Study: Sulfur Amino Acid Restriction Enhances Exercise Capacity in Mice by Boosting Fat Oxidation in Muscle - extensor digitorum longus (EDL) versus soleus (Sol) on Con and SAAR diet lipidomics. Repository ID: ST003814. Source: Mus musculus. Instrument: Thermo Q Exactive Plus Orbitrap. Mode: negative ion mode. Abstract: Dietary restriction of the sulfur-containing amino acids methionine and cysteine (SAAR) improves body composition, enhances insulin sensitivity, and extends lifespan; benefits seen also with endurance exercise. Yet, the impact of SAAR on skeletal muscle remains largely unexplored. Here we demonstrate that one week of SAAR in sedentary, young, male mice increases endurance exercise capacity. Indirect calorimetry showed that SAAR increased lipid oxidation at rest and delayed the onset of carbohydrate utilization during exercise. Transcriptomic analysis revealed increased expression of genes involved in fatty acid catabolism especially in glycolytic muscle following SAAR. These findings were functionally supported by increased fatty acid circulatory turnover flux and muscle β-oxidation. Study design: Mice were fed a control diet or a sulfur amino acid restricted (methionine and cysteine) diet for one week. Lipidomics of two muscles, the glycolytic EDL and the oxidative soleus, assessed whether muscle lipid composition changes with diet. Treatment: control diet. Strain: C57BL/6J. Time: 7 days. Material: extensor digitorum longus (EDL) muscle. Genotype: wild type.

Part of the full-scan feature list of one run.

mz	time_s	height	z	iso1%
814.600	821	2.7e5	-	-
849.503	821	2.4e5	-	-
805.610	821	1.7e5	-	-
965.761	821	1.6e5	1	60
478.253	821	1.1e5	-	-
785.804	822	5.4e5	1	48
407.389	822	5.2e5	1	27
898.576	822	4.4e5	1	47
507.324	822	3.4e5	1	35
439.379	822	3.1e5	1	33
284.260	822	2.9e5	-	-
787.233	822	2.7e5	-	-
579.394	822	2.3e5	-	-
465.431	822	1.9e5	-	-
309.101	822	1.5e5	-	-
467.447	822	1.4e5	-	-
834.530	823	8.9e5	1	54
914.591	823	8.8e5	1	57
715.494	823	5.0e5	1	31
532.379	823	3.4e5	1	50
787.193	823	2.8e5	1	52
533.421	823	2.5e5	1	45
568.495	823	2.4e5	-	-
952.583	823	2.2e5	1	75
326.270	823	1.8e5	-	-
559.437	823	1.5e5	-	-
545.478	823	1.2e5	-	-
758.960	823	1.1e5	-	-
577.447	825	7.7e5	1	45
679.625	825	4.4e5	1	50
982.653	825	1.6e5	-	-
872.580	826	9.6e5	1	56
768.497	826	6.0e5	1	34
670.482	826	2.6e5	-	-
788.233	826	2.2e5	-	-
971.625	826	2.2e5	1	78
881.572	826	1.3e5	-	-
446.327	826	1.2e5	-	-
522.358	827	6.8e5	1	33
908.555	827	2.7e5	1	69
867.382	827	1.9e5	-	-
587.394	827	1.7e5	-	-
867.549	829	4.8e5	1	71
803.565	829	4.1e5	-	-
866.367	829	3.0e5	-	-
894.584	829	2.2e5	1	75
867.413	829	1.7e5	-	-
801.563	829	1.5e5	-	-
880.568	829	1.3e5	-	-
662.328	830	9.8e5	1	33
762.635	830	5.2e5	-	-
607.566	830	3.6e5	-	-
817.337	830	3.0e5	-	-
815.843	830	2.9e5	1	72
838.316	830	1.9e5	-	-
822.565	830	1.8e5	-	-
292.025	830	1.6e5	-	-
659.597	830	9.9e4	-	-
817.308	832	3.1e5	-	-
801.528	832	2.1e5	-	-
593.441	832	2.1e5	-	-
341.270	832	1.8e5	-	-
291.989	832	1.1e5	-	-
727.601	832	1.1e5	-	-
493.462	832	1.0e5	-	-
802.562	833	5.2e5	-	-
755.651	833	1.4e5	-	-
750.509	834	4.3e5	1	43
663.630	834	1.8e5	-	-
786.302	834	1.5e5	-	-
725.641	836	9.0e5	-	-
789.636	836	5.1e5	1	52
922.579	836	5.0e5	1	47
773.640	836	5.0e5	-	-
955.845	836	4.7e5	-	-
709.646	836	4.4e5	1	62
700.925	836	3.6e5	-	-
939.850	836	3.2e5	-	-
487.328	836	3.2e5	-	-
757.611	836	3.0e5	-	-
967.881	836	2.7e5	1	90
692.324	836	2.5e5	-	-
701.584	836	2.0e5	-	-
234.976	836	1.8e5	-	-
603.440	836	1.7e5	-	-
663.595	836	1.7e5	-	-
803.651	836	1.7e5	-	-
259.119	836	1.4e5	-	-
449.254	836	1.3e5	-	-
981.858	836	1.2e5	-	-
325.166	836	1.1e5	-	-
824.560	837	9.9e5	1	45
503.371	837	9.0e5	-	-
751.696	837	8.9e5	1	53
902.591	837	8.1e5	1	54
696.498	837	7.4e5	1	64
425.364	837	6.7e5	1	37
720.497	837	6.1e5	-	-
806.535	837	5.9e5	1	48
775.620	837	5.6e5	1	60
395.389	837	5.5e5	1	33
665.609	837	5.0e5	-	-
533.384	837	4.9e5	1	29
983.874	837	4.7e5	1	73
800.525	837	4.2e5	-	-
814.331	837	3.6e5	1	39
874.592	837	3.6e5	-	-
513.489	837	3.4e5	1	33
365.267	837	3.3e5	-	-
421.405	837	3.0e5	-	-
242.176	837	2.9e5	-	-
705.642	837	2.8e5	1	59
693.639	837	2.8e5	-	-
488.360	837	2.7e5	-	-
937.606	837	2.6e5	-	-
647.597	837	2.6e5	1	62
502.375	837	2.5e5	-	-
912.554	837	2.5e5	-	-
824.522	837	2.4e5	-	-
726.509	837	2.4e5	1	49
752.275	837	2.4e5	-	-
337.236	837	2.1e5	-	-
341.109	837	2.1e5	-	-
453.395	837	2.0e5	-	-
465.307	837	1.9e5	-	-
465.431	837	1.8e5	-	-
437.342	837	1.8e5	-	-
439.358	837	1.8e5	-	-
691.624	837	1.7e5	-	-
593.550	837	1.5e5	-	-
249.149	837	1.5e5	-	-
771.624	837	1.4e5	-	-
820.551	837	1.3e5	-	-
231.087	837	1.3e5	-	-
693.604	837	1.3e5	-	-
467.410	837	1.2e5	-	-
436.205	837	1.2e5	-	-
313.238	837	1.1e5	-	-
676.983	837	1.1e5	-	-
281.176	837	1.0e5	-	-
565.519	837	1.0e5	-	-
813.596	839	8.5e5	1	48
797.603	839	8.2e5	1	48
489.356	839	7.6e5	1	32
830.534	839	7.6e5	1	48
766.540	839	7.2e5	1	64
997.866	839	5.5e5	1	56
497.359	839	4.9e5	-	-
577.555	839	4.2e5	1	44
754.666	839	3.5e5	-	-
597.328	839	2.9e5	-	-
649.615	839	2.7e5	-	-
717.571	839	2.5e5	-	-
496.362	839	2.4e5	-	-
594.509	839	2.3e5	-	-
793.549	839	2.3e5	-	-
692.560	839	2.1e5	-	-
876.577	839	2.0e5	-	-
728.649	839	2.0e5	-	-
257.139	839	1.7e5	-	-
353.200	839	1.7e5	-	-
663.969	839	1.5e5	-	-
245.103	839	1.5e5	-	-
671.584	839	1.5e5	-	-
481.463	839	1.2e5	-	-
808.384	839	1.1e5	-	-
745.529	840	5.6e5	-	-
533.421	840	3.9e5	1	36
223.028	840	3.8e5	-	-
848.542	840	2.9e5	-	-
749.669	840	1.5e5	-	-
204.904	840	1.2e5	-	-
793.693	840	1.1e5	-	-
327.233	841	4.6e5	1	28
793.628	841	2.2e5	1	56
869.560	841	1.8e5	-	-
439.379	841	1.3e5	-	-
948.594	843	5.2e5	1	66
709.430	843	4.3e5	1	61
749.615	843	3.9e5	1	41
745.407	843	3.7e5	1	43
867.408	843	3.4e5	1	44
991.491	843	2.6e5	1	63
865.753	843	1.9e5	-	-
778.596	843	1.8e5	-	-
938.385	843	1.8e5	1	80
815.560	843	1.6e5	-	-
995.780	843	1.5e5	-	-
819.574	844	4.5e5	-	-
615.440	844	3.7e5	-	-
715.570	844	3.1e5	1	64
862.427	844	2.4e5	1	82
825.635	844	2.1e5	-	-
770.569	844	2.1e5	-	-
676.279	845	8.4e5	1	29
888.619	845	6.9e5	1	40
952.583	845	6.1e5	1	54
825.502	845	5.3e5	1	48
871.624	845	5.2e5	1	53
496.282	845	5.1e5	1	40
748.329	845	5.0e5	1	42
853.579	845	2.7e5	-	-
601.428	845	2.6e5	-	-
763.849	845	2.2e5	-	-
303.233	845	2.0e5	-	-
536.294	845	1.9e5	-	-
646.484	845	1.1e5	-	-
769.569	845	1.0e5	-	-
761.854	847	9.6e5	-	-
516.288	847	9.4e5	1	24
703.299	847	9.0e5	-	-
704.298	847	6.7e5	1	25
476.276	847	6.2e5	1	25
687.310	847	3.5e5	-	-
501.415	847	3.3e5	1	28
456.269	847	2.5e5	-	-
460.330	847	2.3e5	-	-
593.588	847	2.0e5	1	52
765.569	847	2.0e5	-	-
918.570	847	1.7e5	-	-
682.286	847	1.7e5	-	-
556.302	847	1.5e5	-	-
790.329	847	1.4e5	-	-
405.037	847	1.2e5	-	-
397.369	847	1.1e5	-	-
720.497	848	9.4e5	1	44
700.918	848	5.2e5	1	35
762.817	848	3.5e5	-	-
699.715	848	2.7e5	-	-
925.595	848	1.9e5	-	-
540.270	848	1.6e5	-	-
667.600	848	1.3e5	-	-
820.509	848	1.3e5	-	-
456.087	850	5.3e5	1	30
870.602	850	3.1e5	-	-
561.525	850	2.4e5	1	54
768.559	850	2.0e5	-	-
940.607	850	1.7e5	-	-
588.477	850	1.5e5	-	-
519.347	850	1.1e5	-	-
609.584	850	1.1e5	-	-
741.663	851	8.1e5	-	-
778.560	851	6.2e5	1	48
791.879	851	3.3e5	-	-
802.605	851	3.1e5	-	-
828.574	851	2.3e5	1	52
612.522	851	1.9e5	-	-
820.548	851	1.6e5	-	-
843.378	851	1.5e5	-	-
874.580	852	8.6e5	1	49
718.539	852	5.9e5	1	36
793.291	852	4.3e5	1	41
577.448	852	3.6e5	1	50
803.610	852	3.1e5	-	-
553.283	852	2.5e5	-	-
567.511	852	1.8e5	-	-
582.511	852	1.8e5	-	-
704.021	852	1.1e5	-	-
523.310	854	9.1e5	1	35
787.795	854	4.3e5	-	-
746.641	854	3.5e5	-	-
501.395	854	2.4e5	-	-
395.353	854	2.2e5	-	-
561.416	854	1.6e5	-	-
721.646	854	1.6e5	-	-
684.599	854	1.5e5	-	-
760.299	854	1.4e5	-	-
663.567	854	1.3e5	-	-
789.237	855	9.0e5	1	48
762.634	855	6.0e5	-	-
687.544	855	5.4e5	1	46
353.342	855	3.5e5	1	15
851.522	855	2.9e5	1	64
924.597	855	2.7e5	-	-
930.581	855	2.2e5	-	-
824.537	855	2.0e5	-	-
407.389	855	1.9e5	-	-
616.445	855	1.8e5	-	-
965.761	855	1.5e5	-	-
888.446	855	1.3e5	-	-
997.766	855	1.3e5	-	-
834.567	855	1.1e5	-	-
787.831	857	7.1e5	1	44
661.614	857	5.7e5	1	49
620.525	857	2.0e5	-	-
836.531	857	1.5e5	-	-
777.630	857	1.3e5	-	-
707.656	857	1.2e5	-	-
849.380	857	1.0e5	-	-
804.293	858	9.1e5	1	37
533.421	858	7.4e5	1	34
593.442	858	6.6e5	1	37
846.526	858	3.5e5	1	45
589.557	858	1.9e5	-	-
920.555	858	1.7e5	-	-
765.209	858	1.7e5	-	-
339.528	858	1.6e5	-	-
776.623	858	1.5e5	-	-
763.860	858	1.5e5	-	-
733.564	858	1.1e5	-	-
421.330	858	1.0e5	-	-
607.566	858	9.9e4	-	-
758.513	859	4.1e5	-	-
915.598	859	4.0e5	-	-
291.160	859	1.4e5	-	-
637.471	859	1.3e5	-	-
767.689	859	1.1e5	-	-
277.144	859	1.0e5	-	-
247.170	859	1.0e5	-	-
590.286	861	8.2e5	1	28
563.541	861	2.1e5	1	48
607.603	861	1.5e5	-	-
559.437	862	1.7e5	-	-
819.350	863	9.8e5	1	50
365.342	863	4.1e5	1	24
587.385	863	3.7e5	1	51
802.594	863	3.6e5	-	-
817.815	863	2.9e5	-	-
563.468	863	2.6e5	1	47
815.627	863	1.7e5	-	-
702.617	863	1.2e5	-	-
635.562	863	1.0e5	-	-
821.565	865	8.6e5	1	56
792.631	865	2.5e5	-	-
719.654	865	2.2e5	1	53
734.514	865	2.1e5	-	-
341.109	865	1.7e5	-	-
874.595	866	1.0e6	1	52
792.545	866	6.4e5	1	24
635.599	866	3.4e5	1	51
775.616	866	2.7e5	-	-
808.600	866	1.7e5	-	-
749.670	866	1.7e5	-	-
817.633	866	1.6e5	-	-
904.608	866	1.6e5	-	-
639.483	866	1.4e5	-	-
553.403	866	1.4e5	-	-
775.542	866	1.3e5	-	-
719.616	866	1.2e5	-	-
826.540	866	1.1e5	1	72
836.539	866	1.1e5	-	-
689.584	866	9.8e4	-	-
786.611	868	9.0e5	1	67
550.390	868	6.4e5	1	26
745.609	868	5.1e5	-	-
826.591	868	4.6e5	1	62
680.317	868	2.8e5	-	-
786.281	868	1.7e5	-	-
395.244	868	1.7e5	-	-
794.329	868	1.4e5	-	-
675.629	868	9.8e4	-	-
381.229	869	4.8e5	1	11
881.607	869	4.7e5	1	36
273.134	869	3.0e5	-	-
858.524	869	1.9e5	-	-
441.251	869	1.7e5	-	-
630.462	869	1.5e5	-	-
302.987	869	1.1e5	-	-
746.875	870	6.3e5	-	-
223.028	870	2.9e5	-	-
975.494	870	2.9e5	1	51
846.437	870	1.8e5	1	74
728.645	870	1.6e5	-	-
479.447	870	1.4e5	-	-
537.326	870	1.1e5	-	-
717.574	870	1.1e5	-	-
809.510	872	6.9e5	1	56
579.393	872	3.1e5	-	-
691.663	872	2.5e5	-	-
924.391	872	1.4e5	-	-
817.308	872	1.3e5	-	-
280.236	872	1.3e5	-	-
578.559	872	1.2e5	-	-
748.609	873	8.6e5	-	-
704.299	873	7.0e5	1	38
728.522	873	4.9e5	-	-
423.027	873	4.7e5	-	-
220.147	873	4.4e5	-	-
729.528	873	4.1e5	-	-
309.174	873	3.9e5	-	-
503.265	873	3.5e5	-	-
279.163	873	2.6e5	-	-
790.631	873	2.5e5	-	-
309.101	873	2.3e5	-	-
638.287	873	2.1e5	-	-
744.592	873	2.1e5	-	-
213.150	873	2.0e5	-	-
676.984	873	1.6e5	-	-
353.200	873	1.5e5	-	-
257.239	873	1.5e5	-	-
209.155	873	1.4e5	-	-
852.610	875	1.0e6	1	51
914.531	875	8.1e5	1	48
718.573	875	7.9e5	-	-
942.566	875	6.0e5	1	57
227.202	875	3.8e5	1	23
629.459	875	3.8e5	-	-
449.254	875	3.6e5	-	-
269.248	875	3.3e5	-	-
701.615	875	3.1e5	-	-
